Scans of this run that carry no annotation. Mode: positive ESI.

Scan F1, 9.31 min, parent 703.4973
Ion m/z      rel. int.
669.4619     10000
669.9608     4729
670.4684     2551
700.5174     2551
365.1345     2313
703.4961     1599
701.0261     1462
670.9674     1190
701.5477     1055
175.1373     1021

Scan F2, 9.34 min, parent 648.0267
Ion m/z      rel. int.
173.1520     10000
233.1732     5220
115.1107     3828
231.1931     3037
465.3408     2468
349.2574     2405
117.0898     2247
407.3041     2120
232.2000     2089
175.1351     1677

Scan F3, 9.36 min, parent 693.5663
Ion m/z      rel. int.
301.2096     10000
283.2597     9489
686.0297     7179
173.1515     6924
337.7471     6924
116.1137     6413
217.1937     6413
269.7524     5897
328.2672     5897
117.0927     5641

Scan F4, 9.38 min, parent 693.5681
Ion m/z      rel. int.
173.1532     10000
685.0176     9743
233.1776     7309
115.1112     6926
656.9980     4743
687.4971     3974
691.5083     3974
283.2599     3846
173.1202     3463
360.2599     3463

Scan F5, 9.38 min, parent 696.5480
Ion m/z      rel. int.
693.5320     10000
694.0349     9141
694.5354     3665
695.0388     1718
115.1104     1221
231.1986     1107
173.1536     1050
685.0247     954
117.0907     935
685.5241     820

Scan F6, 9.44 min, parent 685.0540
Ion m/z      rel. int.
173.1544     10000
269.7182     6729
233.1770     6452
117.0909     5795
298.7446     4533
231.1914     4346
272.1936     4018
115.1107     3599
683.4985     3038
175.1343     2477

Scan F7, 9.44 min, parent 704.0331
Ion m/z      rel. int.
365.1398     10000
700.4948     6978
283.2711     4243
284.8113     3866
387.2689     2923
278.2431     2736
366.1386     2736
173.1553     2452
700.9831     2262
701.2131     2170

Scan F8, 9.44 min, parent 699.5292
Ion m/z      rel. int.
696.5126     10000
696.0115     5967
697.0131     4417
697.5156     1542
173.1544     552

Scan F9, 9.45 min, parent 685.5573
Ion m/z      rel. int.
173.1536     10000
231.1948     6717
115.1108     4921
327.7608     3817
270.2204     3689
289.2398     2870
269.7225     2776
301.2206     2744
272.1962     2586
298.7428     2586

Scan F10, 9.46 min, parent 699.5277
Ion m/z      rel. int.
696.5121     10000
696.0091     7188
697.0137     5239
697.5149     1456
173.1532     746

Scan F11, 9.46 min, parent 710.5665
Ion m/z      rel. int.
707.5461     10000
708.0495     9614
708.5495     4980
707.4795     1521
709.0616     1038
173.1520     913
706.9797     830
115.1107     775
707.9768     650
365.1409     609

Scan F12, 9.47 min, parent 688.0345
Ion m/z      rel. int.
685.0178     10000
685.5182     5024
173.1529     3599
686.0181     3269
231.1965     3132
233.1752     2472
269.7213     1862
115.1115     1820
298.7400     1654
686.5200     1385

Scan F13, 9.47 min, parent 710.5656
Ion m/z      rel. int.
707.5480     10000
708.0493     7139
708.5494     3662
709.0507     1100
706.9732     858
115.1119     778
707.4787     506
685.5222     484
117.0899     433

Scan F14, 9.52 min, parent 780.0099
Ion m/z      rel. int.
698.4833     10000
698.9855     6562
696.0073     3540
699.4854     3162
696.5103     2817
173.1562     1683
699.9920     1649
697.0076     1615
115.1129     1272
312.2953     1134

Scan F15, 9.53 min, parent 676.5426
Ion m/z      rel. int.
173.1539     10000
231.1961     5117
233.1729     2866
291.2159     2844
115.1113     2299
365.1320     2228
337.1058     1919
289.2368     1848
175.1318     1801
117.0910     1682

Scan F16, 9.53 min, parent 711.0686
Ion m/z      rel. int.
708.0483     10000
707.5446     7324
708.5488     5913
709.0499     1886
707.4786     869
707.9823     742
709.5516     649
117.0895     572
173.1534     522
706.9741     522

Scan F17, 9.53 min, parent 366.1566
Ion m/z      rel. int.
243.0977     10000
296.8702     10000
116.9913     8631
174.9899     8631

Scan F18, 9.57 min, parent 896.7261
Ion m/z      rel. int.
117.0898     10000
115.1130     7455
173.1530     7455
233.1722     7091
812.0881     5636
674.8553     4727
698.4897     4545
146.1119     4364
217.1553     4182
438.3507     4000

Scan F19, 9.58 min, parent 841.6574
Ion m/z      rel. int.
839.1354     10000
838.6339     9448
839.6371     6519
117.0912     2930
175.1348     2344
840.1422     2234
115.1127     1465
698.4950     1355
269.7196     1318
831.6271     1172

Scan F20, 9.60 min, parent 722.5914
Ion m/z      rel. int.
173.1545     10000
715.0424     8490
115.1131     7928
714.0319     7546
720.2054     6980
714.5377     5470
719.9478     5281
714.3980     4530
715.5782     4530
117.0561     4341

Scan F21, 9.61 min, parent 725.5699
Ion m/z      rel. int.
723.0560     10000
722.5513     8267
723.5552     6689
724.0535     1986
714.0388     1109
714.5338     948
173.1532     930
115.1112     841
233.1775     644
723.4175     626

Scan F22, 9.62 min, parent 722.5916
Ion m/z      rel. int.
173.1539     10000
714.0383     8547
714.5422     7689
115.1094     6494
117.0896     5042
175.1335     4700
715.0413     4186
298.7432     3932
720.2203     3333
283.2668     3162

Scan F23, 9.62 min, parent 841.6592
Ion m/z      rel. int.
839.1359     10000
838.6324     8179
839.6349     5444
840.1335     2852
173.1499     1743
231.1981     1129
115.1117     851
117.0911     851
347.2791     812
369.2655     693

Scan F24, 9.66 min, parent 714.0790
Ion m/z      rel. int.
115.1106     10000
173.1539     9554
231.1975     6460
710.5174     4338
289.2373     4160
357.2836     4160
233.1712     3983
174.1558     3540
299.2404     3453
269.7229     3274

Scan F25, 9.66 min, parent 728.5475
Ion m/z      rel. int.
725.5331     10000
726.0329     6934
725.0317     5996
726.5324     1879
173.1522     620
727.0364     513
115.1102     475

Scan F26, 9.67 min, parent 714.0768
Ion m/z      rel. int.
173.1534     10000
231.1937     5701
327.7545     5234
115.1116     3785
269.7158     3271
356.7796     2944
289.2358     2804
117.0914     2757
233.1702     2757
298.7393     2757

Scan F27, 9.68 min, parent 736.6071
Ion m/z      rel. int.
733.5188     10000
734.0174     5111
733.0212     4889
734.5186     4743
173.1532     2444
468.9243     2149
107.9671     2074
115.1130     2000
481.2658     1852
217.1818     1778

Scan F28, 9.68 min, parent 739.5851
Ion m/z      rel. int.
737.0706     10000
736.5682     9609
737.5699     6548
738.0807     2078
736.9864     1818
735.9932     1741
735.5070     1350
736.5038     1273
173.1533     987
175.1664     701

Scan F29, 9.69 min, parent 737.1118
Ion m/z      rel. int.
733.5186     10000
734.0141     8652
735.5043     8095
734.5237     5875
733.0217     5081
735.0150     4923
173.1540     4209
311.2964     4209
117.0920     3493
718.7384     3333

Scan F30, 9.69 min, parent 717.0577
Ion m/z      rel. int.
714.0365     10000
714.5413     7368
173.1521     5107
715.0446     3057
115.1113     2385
269.7203     1749
233.1744     1731
117.0906     1678
328.2607     1431
715.5457     1166

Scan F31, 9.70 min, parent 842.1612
Ion m/z      rel. int.
839.1382     10000
838.6370     8168
839.6398     6768
840.1382     3495
173.1518     1940
117.0904     1530
231.1978     1313
115.1102     1229
840.6390     1024
233.1701     735

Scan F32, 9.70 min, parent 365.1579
Ion m/z      rel. int.
243.0967     10000
335.1287     7351
333.2025     6173
130.0004     5880
109.0996     5587
224.0029     5587
225.9323     5587
282.0563     5587
311.2009     5587

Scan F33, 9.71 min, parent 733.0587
Ion m/z      rel. int.
729.5148     10000
173.1557     8438
729.0132     8260
115.1095     4782
728.0607     4608
730.0082     4002
117.0908     3912
724.4966     3827
233.1730     3131
728.5339     2956

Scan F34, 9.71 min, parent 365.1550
Ion m/z      rel. int.
129.9888     10000
329.8063     6216
157.1164     5949
363.2233     5678
158.9650     4864

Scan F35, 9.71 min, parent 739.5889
Ion m/z      rel. int.
736.5654     10000
737.0674     9268
737.5668     4011
738.0676     2262
735.9920     1157
173.1530     874
736.9946     836
115.1103     668
311.2929     604
736.4931     591

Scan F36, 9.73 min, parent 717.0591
Ion m/z      rel. int.
714.5381     10000
714.0361     8511
173.1531     5732
115.1106     3665
231.1947     3530
715.0380     3091
233.1737     2070
289.2352     1985
327.7581     1890
269.7172     1670

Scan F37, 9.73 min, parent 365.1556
Ion m/z      rel. int.
243.0960     10000
227.1855     6250
319.2906     6250
163.0754     5939
336.8932     5625
107.9673     4689

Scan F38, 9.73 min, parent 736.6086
Ion m/z      rel. int.
733.0184     10000
733.5137     6975
173.1532     6329
734.0150     5805
115.1117     4877
117.0922     3306
735.0101     2944
734.5187     2864
231.1955     2056
283.2607     2056

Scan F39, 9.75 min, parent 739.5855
Ion m/z      rel. int.
737.0679     10000
736.5665     8320
737.5682     6572
738.0690     1731
736.4942     1243
735.4948     1063
735.9944     908
115.1110     711
737.4769     574
117.0912     565

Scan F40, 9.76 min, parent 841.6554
Ion m/z      rel. int.
838.6343     10000
839.1375     9491
839.6361     6587
173.1523     2000
840.1400     1887
117.0901     1074
115.1100     989
727.5119     608
233.1737     509

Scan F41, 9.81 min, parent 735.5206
Ion m/z      rel. int.
733.5229     10000
733.0168     8350
734.0161     4731
115.1104     2544
733.8678     1577
117.0898     1470
224.1636     932
725.4937     896
173.1538     860
174.1601     860

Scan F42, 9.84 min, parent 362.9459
Ion m/z      rel. int.
158.9641     10000
163.0765     9453
226.9501     6714
164.0805     5889
107.9682     5752
243.0961     5068
105.0327     3013
232.9368     2876
106.0344     2739
293.1317     2739

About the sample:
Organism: Homo sapiens
MS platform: maXis
Run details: material: skin swab
Study: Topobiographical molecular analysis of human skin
